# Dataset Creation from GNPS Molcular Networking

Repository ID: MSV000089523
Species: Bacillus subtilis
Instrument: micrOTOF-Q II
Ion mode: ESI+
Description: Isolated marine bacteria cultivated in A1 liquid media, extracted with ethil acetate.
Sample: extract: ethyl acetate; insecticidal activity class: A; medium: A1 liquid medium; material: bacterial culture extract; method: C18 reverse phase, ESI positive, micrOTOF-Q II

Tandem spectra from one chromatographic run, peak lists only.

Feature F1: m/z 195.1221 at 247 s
91.0542=30;
93.0504=100;
96.0429=21;
97.0831=43;
98.0736=41;
99.0700=18;
104.0464=36;
106.0704=28;
107.0537=43;
108.0722=93;
109.0713=24;
110.0004=65;
113.0564=39;
115.0533=37;
117.0592=43;
118.0550=50;
119.0411=16;
121.0656=44;
123.0130=31;
127.0372=23;
130.0599=37;
131.9686=25;
133.0873=37;
136.0254=23;
136.0707=28;
139.0693=28;
151.0854=22;
151.9611=36

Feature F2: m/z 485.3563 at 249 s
72.9923=2;
96.0440=3;
102.0900=11;
121.0564=3;
122.0840=2;
123.1485=2;
130.0638=4;
135.0921=2;
160.0728=3;
183.1172=2;
258.1180=2;
259.1159=2;
267.0730=2;
269.0912=7;
293.1385=3;
298.0502=2;
299.0886=2;
317.1299=12;
317.2386=2;
318.1139=3;
345.9786=2;
354.0901=3;
363.0892=4;
396.1391=2;
456.1914=3;
457.0396=2;
468.1573=2;
485.3544=100

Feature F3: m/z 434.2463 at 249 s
96.0402=9;
106.0587=7;
107.0469=7;
108.0338=6;
110.0571=14;
111.0376=11;
118.0600=7;
123.0766=7;
126.1053=16;
129.0792=6;
133.8806=7;
154.0892=11;
247.0676=6;
259.1130=6;
263.1587=57;
264.1729=10;
270.0738=9;
271.0905=7;
289.1072=9;
290.1810=6;
294.0207=7;
301.0107=8;
328.1570=6;
354.1645=6;
389.1400=6;
402.2178=6;
419.2466=7;
434.2447=100

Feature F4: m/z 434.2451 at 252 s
99.0279=19;
110.0577=77;
118.0786=23;
126.0876=19;
154.0820=56;
263.1577=100;
267.0266=20;
278.1239=23;
279.1307=18;
281.0748=21;
291.0778=26;
302.1329=22;
306.0334=20;
313.1266=30;
320.1093=18;
335.1344=20;
342.0343=22;
350.1571=23;
357.0898=21;
357.2603=19;
362.1348=20;
369.0810=22;
370.1696=36;
396.4134=23;
398.1230=25;
399.0141=26;
414.2055=19;
432.2307=19

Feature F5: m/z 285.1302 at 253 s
93.0383=21;
94.0385=9;
95.0744=12;
103.0604=19;
105.0617=14;
106.0259=20;
107.0113=9;
108.0745=15;
109.1156=14;
110.0687=100;
111.0605=26;
119.0404=14;
121.0696=12;
123.0310=12;
126.0836=12;
130.0691=32;
131.0934=11;
133.0768=7;
138.0570=16;
140.0712=10;
156.0657=12;
258.1382=16;
264.8702=8;
266.1383=12;
268.1613=12;
269.1252=23;
283.1028=10;
283.2520=13

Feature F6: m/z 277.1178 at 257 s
91.0502=20;
94.0570=5;
95.0712=7;
104.0518=14;
106.0618=9;
107.0527=76;
108.0463=19;
109.0663=5;
110.0511=8;
114.0627=12;
119.0383=7;
120.0708=7;
121.0302=9;
122.0633=6;
123.0688=6;
129.0404=7;
130.0659=6;
136.0665=23;
143.0758=7;
145.0652=6;
164.0934=7;
170.0584=7;
239.0149=5;
258.1169=6;
259.1072=6;
259.2088=6;
275.1196=16;
277.1210=100

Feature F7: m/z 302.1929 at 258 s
84.0825=5;
91.0646=5;
98.0585=6;
102.0882=81;
105.0735=7;
107.0460=5;
112.0437=8;
119.9530=6;
122.0694=7;
123.0505=7;
123.1166=5;
130.0632=16;
131.0652=5;
131.9596=8;
141.0504=6;
144.0381=6;
148.0655=8;
195.1638=5;
257.1341=7;
260.0775=6;
262.9965=5;
270.0726=7;
270.1582=7;
282.1134=5;
284.1248=8;
286.1116=6;
300.1205=5;
302.1894=100

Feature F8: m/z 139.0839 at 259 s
85.6460=38;
92.6165=23;
96.0613=100;
109.0648=38;
113.7545=15;
116.7345=17;
119.0571=36

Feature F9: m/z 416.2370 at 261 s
108.0456=5;
110.0650=10;
113.1114=4;
114.0470=3;
120.0494=4;
121.0961=5;
136.0574=5;
154.0815=10;
167.0413=4;
251.0825=5;
286.1078=3;
303.0143=4;
330.0594=4;
336.9420=3;
343.0846=4;
344.9946=4;
345.1482=4;
353.0817=6;
372.2004=4;
373.1967=4;
377.0437=3;
378.0291=3;
386.2371=3;
396.1177=3;
397.1538=3;
398.2418=4;
402.1694=4;
416.2408=100

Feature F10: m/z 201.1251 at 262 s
97.0834=6;
99.0218=4;
100.0720=4;
103.0552=4;
104.0547=4;
106.0401=5;
108.0508=7;
111.0364=6;
113.0305=4;
113.9608=5;
114.9571=5;
115.0568=33;
116.0630=12;
117.0635=5;
120.0416=6;
121.0153=4;
122.0898=4;
123.0762=100;
124.0371=4;
125.0618=5;
128.0976=11;
129.0443=5;
130.0690=6;
137.0731=4;
143.0795=12;
155.0602=5;
156.0858=4;
184.0410=5

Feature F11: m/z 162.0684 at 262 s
93.0398=12;
105.0692=12;
118.0390=5;
120.0557=100;
121.0567=10

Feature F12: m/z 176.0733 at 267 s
93.0468=6;
100.0698=4;
102.0444=16;
103.0499=72;
104.0625=7;
105.0678=11;
106.0582=7;
107.0497=4;
118.0688=5;
119.0678=4;
120.0722=8;
121.0775=5;
125.1124=4;
127.0349=4;
128.0461=19;
130.0663=100;
131.0677=25;
132.0627=6;
136.0532=9;
146.0915=4;
156.0723=5;
158.0552=22;
160.0724=4
